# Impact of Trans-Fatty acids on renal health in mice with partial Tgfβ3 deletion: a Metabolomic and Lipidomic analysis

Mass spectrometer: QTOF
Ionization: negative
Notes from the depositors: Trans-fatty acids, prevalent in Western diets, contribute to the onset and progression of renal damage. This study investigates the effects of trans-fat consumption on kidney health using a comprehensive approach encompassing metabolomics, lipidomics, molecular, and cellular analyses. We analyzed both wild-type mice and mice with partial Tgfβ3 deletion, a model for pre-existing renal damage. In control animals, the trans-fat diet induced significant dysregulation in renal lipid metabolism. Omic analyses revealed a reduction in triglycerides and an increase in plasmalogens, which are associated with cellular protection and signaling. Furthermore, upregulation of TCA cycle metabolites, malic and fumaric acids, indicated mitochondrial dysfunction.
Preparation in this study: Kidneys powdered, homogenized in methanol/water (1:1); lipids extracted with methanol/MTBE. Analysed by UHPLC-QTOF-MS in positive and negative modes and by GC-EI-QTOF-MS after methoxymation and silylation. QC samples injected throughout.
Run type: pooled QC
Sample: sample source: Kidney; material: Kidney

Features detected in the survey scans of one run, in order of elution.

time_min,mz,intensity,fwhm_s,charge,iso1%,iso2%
21.13,128.997,1.0e3,29,-,-,-
21.13,1052.150,1.0e3,7,-,-,-
21.15,353.862,1.2e3,8,-,-,-
21.15,131.996,1.2e3,96,-,-,-
21.16,204.955,1.1e3,24,-,-,-
21.18,215.866,1.3e3,57,-,-,-
21.18,740.082,1.3e3,397,1,57,-
21.18,191.000,1.0e3,17,-,-,-
21.21,336.860,2.0e3,8,-,-,-
21.21,336.877,1.7e3,8,-,-,-
21.21,95.952,1.1e3,15,-,-,-
21.23,178.978,2.1e3,59,-,-,-
21.23,160.976,1.3e3,9,-,-,-
21.25,1248.185,1.3e3,162,1,107,-
21.25,291.886,1.3e3,8,-,-,-
21.25,1246.223,9.9e2,45,-,-,-
21.26,1250.180,1.8e3,126,-,-,-
21.26,1260.208,1.3e3,160,-,-,-
21.28,746.044,1.2e3,51,-,-,-
21.28,257.920,1.1e3,27,-,-,-
21.30,187.941,1.7e3,229,-,-,-
21.30,290.931,1.0e3,8,-,-,-
21.31,128.932,9.9e2,26,-,-,-
21.33,1258.210,1.5e3,129,-,-,-
21.35,258.932,1.4e3,95,-,-,-
21.35,353.860,1.1e3,9,-,-,-
21.35,1019.955,1.0e3,13,-,-,-
21.36,233.932,1.0e3,10,-,-,-
21.36,1265.179,1.0e3,46,-,-,-
21.38,294.954,1.2e3,98,-,-,-
21.38,768.710,1.1e3,21,-,-,-
21.40,295.991,1.8e3,308,-,-,-
21.41,1030.933,1.0e3,59,-,-,-
21.45,231.931,1.3e3,30,-,-,-
21.45,148.953,1.2e3,14,-,-,-
21.46,151.893,1.3e3,70,-,-,-
21.46,258.983,1.0e3,12,-,-,-
21.46,289.935,9.8e2,55,-,-,-
21.48,573.789,1.1e3,24,-,-,-
21.48,207.922,1.1e3,19,-,-,-
21.48,393.896,1.1e3,18,-,-,-
21.50,147.964,3.3e3,281,-,-,-
21.50,236.927,1.2e3,19,-,-,-
21.51,191.951,3.1e3,762,-,-,-
21.53,398.883,1.1e3,7,-,-,-
21.53,838.941,1.0e3,67,-,-,-
21.55,232.892,1.2e3,45,-,-,-
21.55,88.934,9.9e2,13,-,-,-
21.56,143.938,1.5e3,99,-,-,-
21.56,291.883,1.2e3,35,-,-,-
21.56,250.984,1.0e3,56,-,-,-
21.58,95.953,1.5e3,24,-,-,-
21.58,160.975,1.4e3,13,-,-,-
21.58,204.955,1.4e3,11,-,-,-
21.60,116.986,1.1e3,31,-,-,-
21.61,482.814,1.6e3,258,-,-,-
21.61,117.936,1.4e3,96,-,-,-
21.61,1261.207,1.0e3,98,-,-,-
21.63,393.172,1.3e3,119,-,-,-
21.63,1272.208,1.3e3,161,-,-,-
21.63,61.989,1.2e3,27,-,-,-
21.63,444.015,1.2e3,62,-,-,-
21.63,489.826,1.0e3,8,-,-,-
21.63,367.902,9.8e2,20,-,-,-
21.65,330.895,1.3e3,78,-,-,-
21.65,236.929,1.0e3,10,-,-,-
21.66,311.962,1.3e3,112,-,-,-
21.66,162.933,1.0e3,65,-,-,-
21.68,336.870,1.8e3,59,-,-,-
21.68,390.876,1.0e3,40,-,-,-
21.70,328.981,1.3e3,20,-,-,-
21.70,339.872,1.1e3,10,-,-,-
21.71,258.933,1.6e3,12,-,-,-
21.71,191.931,1.5e3,92,-,-,-
21.71,178.950,1.1e3,11,-,-,-
21.75,480.880,1.1e3,111,-,-,-
21.76,157.931,1.2e3,46,-,-,-
21.78,1259.212,1.4e3,150,-,-,-
21.78,258.982,1.1e3,10,-,-,-
21.78,1252.175,1.0e3,103,-,-,-
21.80,204.941,1.6e3,70,-,-,-
21.80,303.861,9.8e2,26,-,-,-
21.81,336.859,2.0e3,17,-,-,-
21.81,1264.180,1.3e3,123,-,-,-
21.81,339.875,1.2e3,31,-,-,-
21.81,310.860,1.1e3,81,-,-,-
21.83,176.909,1.2e3,46,-,-,-
21.85,95.952,1.0e3,6,-,-,-
21.85,445.831,1.0e3,16,-,-,-
21.85,225.915,1.0e3,20,-,-,-
21.86,350.861,1.4e3,135,-,-,-
21.86,128.933,1.2e3,13,-,-,-
21.86,269.131,9.9e2,6,-,-,-
21.88,1275.205,1.2e3,142,-,-,-
21.88,1263.185,1.1e3,130,-,-,-
21.91,180.914,2.0e3,16,-,-,-
21.91,139.891,1.6e3,80,-,-,-
21.91,121.029,1.0e3,16,-,-,-
21.91,1265.179,9.9e2,35,-,-,-
21.93,1251.179,1.2e3,119,-,-,-
21.93,458.861,1.0e3,17,-,-,-
21.95,505.803,1.3e3,136,-,-,-
21.95,682.056,1.1e3,54,-,-,-
21.95,171.875,1.1e3,78,-,-,-
21.95,439.819,1.0e3,30,-,-,-
21.96,146.923,3.2e3,9,-,-,-
21.98,296.991,1.4e3,432,-,-,-
21.98,740.961,1.0e3,5,-,-,-
22.00,204.941,1.7e3,22,-,-,-
22.00,1274.206,1.6e3,131,-,-,-
22.00,804.069,1.3e3,260,-,-,-
22.00,116.986,1.1e3,19,-,-,-
22.00,293.878,1.0e3,18,-,-,-
22.01,745.046,1.0e3,10,-,-,-
22.01,178.952,1.0e3,24,-,-,-
22.03,339.875,1.5e3,57,-,-,-
22.03,494.875,1.3e3,191,-,-,-
22.03,123.878,1.1e3,39,-,-,-
22.03,136.895,1.1e3,7,-,-,-
22.05,324.888,2.0e3,101,-,-,-
22.05,248.884,1.2e3,31,-,-,-
22.05,213.917,1.2e3,42,-,-,-
22.05,128.997,1.1e3,36,-,-,-
22.06,306.860,1.7e3,138,-,-,-
22.06,1262.191,1.2e3,128,-,-,-
22.06,151.891,1.2e3,6,-,-,-
22.08,155.916,9.9e2,8,-,-,-
22.10,202.938,1.8e3,25,-,-,-
22.11,218.985,1.8e3,131,-,-,-
22.11,814.100,1.3e3,293,-,-,-
22.11,250.983,1.1e3,16,-,-,-
22.11,426.891,1.0e3,20,-,-,-
22.13,121.029,1.3e3,33,-,-,-
22.13,88.934,9.9e2,20,-,-,-
22.15,365.891,1.2e3,27,-,-,-
22.15,303.882,1.1e3,29,-,-,-
22.15,730.051,1.1e3,215,-,-,-
22.15,745.045,1.1e3,10,-,-,-
22.15,523.988,1.0e3,40,-,-,-
22.16,181.992,1.3e3,127,-,-,-
22.18,304.983,1.0e3,12,-,-,-
22.18,660.972,1.0e3,7,-,-,-
22.20,1273.208,1.5e3,162,-,-,-
22.20,337.867,1.0e3,29,-,-,-
22.21,70.999,1.2e3,51,-,-,-
22.21,393.894,1.1e3,61,-,-,-
22.23,204.955,1.3e3,22,-,-,-
22.23,274.864,1.2e3,31,-,-,-
22.25,180.903,3.1e3,10,-,-,-
22.26,329.029,1.1e3,32,-,-,-
22.26,216.870,1.1e3,71,-,-,-
22.26,376.950,1.0e3,21,-,-,-
22.26,303.861,1.0e3,17,-,-,-
22.28,236.950,2.0e3,40,-,-,-
22.28,257.921,1.3e3,35,-,-,-
22.28,289.936,1.1e3,10,-,-,-
22.28,305.914,1.0e3,11,-,-,-
22.30,88.934,1.1e3,9,-,-,-
22.31,455.791,1.3e3,165,-,-,-
22.31,1019.957,1.1e3,41,-,-,-
22.33,336.866,2.3e3,15,-,-,-
22.33,256.934,1.4e3,114,-,-,-
22.33,1324.199,1.3e3,115,1,84,73
22.33,1333.230,1.2e3,48,1,89,-
22.35,236.928,1.1e3,21,-,-,-
22.35,149.907,1.1e3,15,-,-,-
22.36,162.933,1.1e3,35,-,-,-
22.36,1322.205,1.0e3,31,1,101,-
22.38,878.088,1.1e3,268,-,-,-
22.38,176.909,1.0e3,32,-,-,-
22.38,796.740,1.0e3,9,-,-,-
22.41,134.988,1.2e3,60,-,-,-
22.41,550.800,1.2e3,104,-,-,-
22.45,180.914,1.9e3,23,-,-,-
22.45,542.822,1.2e3,102,-,-,-
22.45,573.790,1.1e3,182,-,-,-
22.45,392.882,1.0e3,27,-,-,-
22.50,151.893,1.3e3,28,-,-,-
22.50,258.981,1.2e3,86,-,-,-
22.50,92.903,1.2e3,206,-,-,-
22.50,104.996,1.2e3,53,-,-,-
22.50,128.933,1.1e3,27,-,-,-
22.51,460.988,1.1e3,34,-,-,-
22.51,365.890,1.0e3,14,-,-,-
22.53,305.863,1.8e3,270,-,-,-
22.53,178.992,1.4e3,145,-,-,-
22.53,254.987,1.3e3,79,-,-,-
22.55,341.109,1.3e3,197,-,-,-
22.55,374.986,1.1e3,18,-,-,-
22.55,290.930,1.0e3,37,-,-,-
22.56,244.985,2.8e3,108,-,-,-
22.56,510.981,1.2e3,111,-,-,-
22.56,696.968,1.2e3,71,-,-,-
22.56,225.915,1.0e3,18,-,-,-
22.58,336.862,2.5e3,9,-,-,-
22.58,257.920,1.3e3,35,-,-,-
22.58,404.978,1.2e3,48,-,-,-
22.60,146.923,3.2e3,13,-,-,-
22.60,321.892,1.3e3,12,-,-,-
22.60,174.997,1.2e3,32,-,-,-
22.60,840.954,1.2e3,127,-,-,-
22.60,171.875,1.1e3,27,-,-,-
22.60,424.984,1.0e3,24,-,-,-
22.61,100.953,3.5e3,21,-,-,-
22.61,248.882,1.4e3,14,-,-,-
22.61,291.886,1.2e3,18,-,-,-
22.61,572.963,9.9e2,25,-,-,-
22.61,371.002,9.8e2,44,-,-,-
22.63,523.777,1.5e3,249,-,-,-
22.63,304.983,1.3e3,41,-,-,-
22.65,228.990,3.7e3,174,-,-,-
22.65,378.981,1.2e3,95,-,-,-
22.65,428.978,1.0e3,81,-,-,-
22.65,589.762,9.8e2,10,-,-,-
22.66,328.982,1.6e3,120,-,-,-
22.66,756.076,1.0e3,6,-,-,-
22.68,88.934,1.1e3,39,-,-,-
22.70,219.950,1.1e3,11,-,-,-
22.70,150.962,1.0e3,31,-,-,-
22.70,578.969,1.0e3,44,-,-,-
22.71,309.858,1.8e3,184,-,-,-
22.71,204.955,1.4e3,22,-,-,-
22.71,337.868,1.3e3,41,-,-,-
22.71,1115.988,1.2e3,199,-,-,-
22.73,453.788,1.3e3,102,-,-,-
22.73,790.957,1.3e3,137,-,-,-
22.75,281.986,2.9e3,123,-,-,-
22.75,612.964,1.7e3,98,-,-,-
22.75,560.978,1.5e3,100,-,-,-
22.75,610.974,1.2e3,46,-,-,-
22.75,136.894,1.0e3,13,-,-,-
22.75,646.972,1.0e3,40,-,-,-
22.76,444.973,3.5e3,105,-,-,-
22.76,94.994,2.0e3,186,-,-,-
22.76,512.973,1.7e3,107,-,-,-
22.76,462.976,1.4e3,74,-,-,-
22.76,622.959,1.3e3,69,-,-,-
22.76,232.892,1.2e3,48,-,-,-
22.76,203.941,1.2e3,10,-,-,-
22.76,473.284,1.1e3,8,-,-,-
22.78,492.970,3.7e3,92,-,-,-
22.78,794.621,2.4e3,12,1,58,-
22.78,336.868,2.2e3,9,-,-,-
22.78,672.955,1.3e3,439,-,-,-
22.78,890.951,1.2e3,159,-,-,-
22.78,576.973,1.1e3,62,-,-,-
22.78,290.932,1.0e3,10,-,-,-
22.78,291.883,1.0e3,8,-,-,-
22.80,542.967,3.3e3,93,-,-,-
22.80,562.968,1.7e3,65,-,-,-
22.80,722.952,1.5e3,390,-,-,-
22.80,624.964,1.2e3,62,-,-,-
22.80,174.908,1.0e3,16,-,-,-
22.81,168.989,3.5e3,133,-,-,-
22.81,394.976,2.2e3,108,-,-,-
22.81,202.937,2.2e3,77,-,-,-
22.81,712.956,1.5e3,106,-,-,-
22.81,354.980,1.3e3,44,-,-,-
22.81,524.977,1.1e3,96,-,-,-
22.81,756.957,1.0e3,32,-,-,-
22.81,804.972,1.0e3,105,-,-,-
22.81,638.960,1.0e3,23,-,-,-
22.83,592.964,2.3e3,108,-,-,-
22.83,662.960,1.9e3,93,-,-,-
22.83,208.984,1.8e3,191,-,-,-
22.83,626.970,1.2e3,104,-,-,-
22.83,117.936,1.2e3,56,-,-,-
22.83,574.970,1.1e3,55,-,-,-
22.83,1347.227,1.1e3,97,1,97,-
22.85,600.970,2.8e3,122,-,-,-
22.85,726.963,1.4e3,125,-,-,-
22.85,344.979,1.4e3,92,-,-,-
22.85,303.883,1.1e3,13,-,-,-
22.86,740.961,1.2e3,90,-,-,-
22.88,219.950,1.4e3,20,-,-,-
22.88,500.976,1.3e3,110,-,-,-
22.88,276.897,1.1e3,16,-,-,-
22.88,262.911,1.1e3,15,-,-,-
22.90,93.035,2.6e3,157,-,-,-
22.90,550.973,2.4e3,89,-,-,-
22.90,494.873,1.1e3,28,-,-,-
22.90,97.946,9.9e2,36,-,-,-
22.91,180.913,1.8e3,9,-,-,-
22.91,690.964,1.1e3,61,-,-,-
22.91,544.816,1.0e3,10,-,-,-
22.91,940.947,1.0e3,113,-,-,-
22.93,170.988,2.0e3,105,-,-,-
22.93,746.964,1.2e3,91,-,-,-
22.93,105.014,1.1e3,31,-,-,-
22.93,812.946,1.1e3,121,-,-,-
22.95,642.961,2.0e3,156,-,-,-
22.95,676.966,1.8e3,99,-,-,-
22.96,100.953,3.7e3,15,-,-,-
22.96,336.868,2.1e3,21,-,-,-
22.96,822.945,1.5e3,381,-,-,-
22.98,645.963,3.7e3,125,-,-,-
22.98,724.953,1.3e3,442,-,-,-
22.98,460.001,1.1e3,16,-,-,-
23.00,324.888,2.0e3,97,-,-,-
23.00,68.996,1.4e3,105,-,-,-
23.00,674.958,1.3e3,156,-,-,-
23.00,176.909,1.3e3,45,-,-,-
23.00,762.951,1.2e3,136,-,-,-
23.00,308.906,1.1e3,23,-,-,-
23.01,620.777,1.2e3,224,-,-,-
23.01,339.873,1.2e3,40,-,-,-
23.01,248.885,1.2e3,30,-,-,-
23.01,814.098,1.1e3,103,1,79,-
23.01,446.906,1.1e3,11,-,-,-
23.03,191.948,2.5e3,6,-,-,-
23.03,200.986,1.0e3,7,-,-,-
23.05,650.966,2.9e3,167,-,-,-
23.05,128.932,1.2e3,35,-,-,-
23.05,666.062,1.0e3,120,-,-,-
23.06,196.921,1.1e3,9,-,-,-
23.08,178.977,1.2e3,10,-,-,-
23.10,131.996,1.6e3,135,-,-,-
23.10,511.821,1.1e3,122,-,-,-
23.11,540.820,1.1e3,63,-,-,-
23.13,878.088,1.1e3,78,-,-,-
23.13,521.991,1.1e3,68,-,-,-
23.15,700.962,2.5e3,345,-,-,-
23.15,295.988,1.2e3,7,-,-,-
23.15,453.788,1.1e3,7,-,-,-
23.18,146.923,3.3e3,11,-,-,-
23.20,796.961,1.1e3,159,-,-,-
23.20,148.950,1.1e3,14,-,-,-
23.20,540.817,1.0e3,16,-,-,-
23.25,236.928,1.1e3,44,-,-,-
23.25,1333.229,1.0e3,28,-,-,-
23.26,308.863,1.1e3,7,-,-,-
23.26,330.895,1.0e3,9,-,-,-
23.26,480.816,1.0e3,24,-,-,-
23.28,1398.219,1.1e3,9,1,88,-
23.30,303.882,1.3e3,72,-,-,-
23.30,217.952,1.0e3,7,-,-,-
23.31,291.883,1.3e3,34,-,-,-
23.31,295.990,1.2e3,65,-,-,-
23.31,276.895,1.2e3,7,-,-,-
23.31,303.861,1.0e3,57,-,-,-
23.33,84.939,1.1e3,18,-,-,-
23.35,178.978,1.4e3,7,-,-,-
23.35,97.946,1.3e3,42,-,-,-
23.36,151.893,1.5e3,96,-,-,-
23.36,478.825,1.1e3,78,-,-,-
23.36,162.933,1.1e3,145,-,-,-
23.36,310.860,1.0e3,42,-,-,-
23.41,148.953,1.5e3,7,-,-,-
23.45,750.959,2.0e3,435,-,-,-
23.45,676.795,1.0e3,6,-,-,-
23.46,596.006,1.2e3,66,-,-,-
23.48,854.967,1.0e3,72,-,-,-
23.50,257.920,1.6e3,170,-,-,-
23.51,872.942,1.3e3,407,-,-,-
23.53,276.899,1.1e3,40,-,-,-
23.53,311.961,1.0e3,22,-,-,-
23.53,216.871,9.9e2,27,-,-,-
23.55,180.974,3.7e3,9,-,-,-
23.55,508.876,1.0e3,74,-,-,-
23.56,336.866,2.5e3,34,-,-,-
23.56,233.947,1.1e3,10,-,-,-
23.56,290.932,1.0e3,19,-,-,-
23.56,618.782,1.0e3,121,-,-,-
23.60,398.885,1.3e3,124,-,-,-
23.60,305.878,1.1e3,7,-,-,-
23.60,390.876,1.1e3,33,-,-,-
23.61,134.988,1.2e3,12,-,-,-
23.61,900.949,1.1e3,44,-,-,-
23.61,301.931,1.0e3,30,-,-,-
23.61,598.851,1.0e3,72,-,-,-
23.63,185.925,1.3e3,87,-,-,-
23.65,378.919,2.2e3,671,-,-,-
23.65,248.884,1.2e3,26,-,-,-
23.71,452.921,1.0e3,45,-,-,-
23.73,795.952,3.6e3,610,-,-,-
23.73,250.982,1.2e3,90,-,-,-
23.73,225.915,1.0e3,29,-,-,-
23.76,136.895,1.1e3,9,-,-,-
23.76,308.907,1.1e3,34,-,-,-
23.78,116.986,1.3e3,84,-,-,-
23.80,404.859,1.2e3,23,-,-,-
23.83,98.939,1.7e3,205,-,-,-
23.83,229.917,1.4e3,565,-,-,-
23.85,393.172,1.3e3,276,-,-,-
23.85,460.000,1.0e3,15,-,-,-
23.85,365.889,9.9e2,99,-,-,-
23.86,804.069,1.0e3,71,-,-,-
23.91,134.988,9.9e2,21,-,-,-
23.93,291.886,1.1e3,38,-,-,-
23.95,384.862,1.1e3,5,-,-,-
23.95,233.946,1.0e3,23,-,-,-
23.95,225.897,9.9e2,28,-,-,-
23.96,236.928,1.1e3,38,-,-,-
23.96,290.931,1.1e3,44,-,-,-
23.98,336.860,2.4e3,11,-,-,-
24.00,303.913,1.1e3,48,-,-,-
24.01,248.885,1.2e3,48,-,-,-
24.03,336.876,1.7e3,10,-,-,-
24.03,180.913,1.7e3,9,-,-,-
24.03,326.875,1.0e3,6,-,-,-
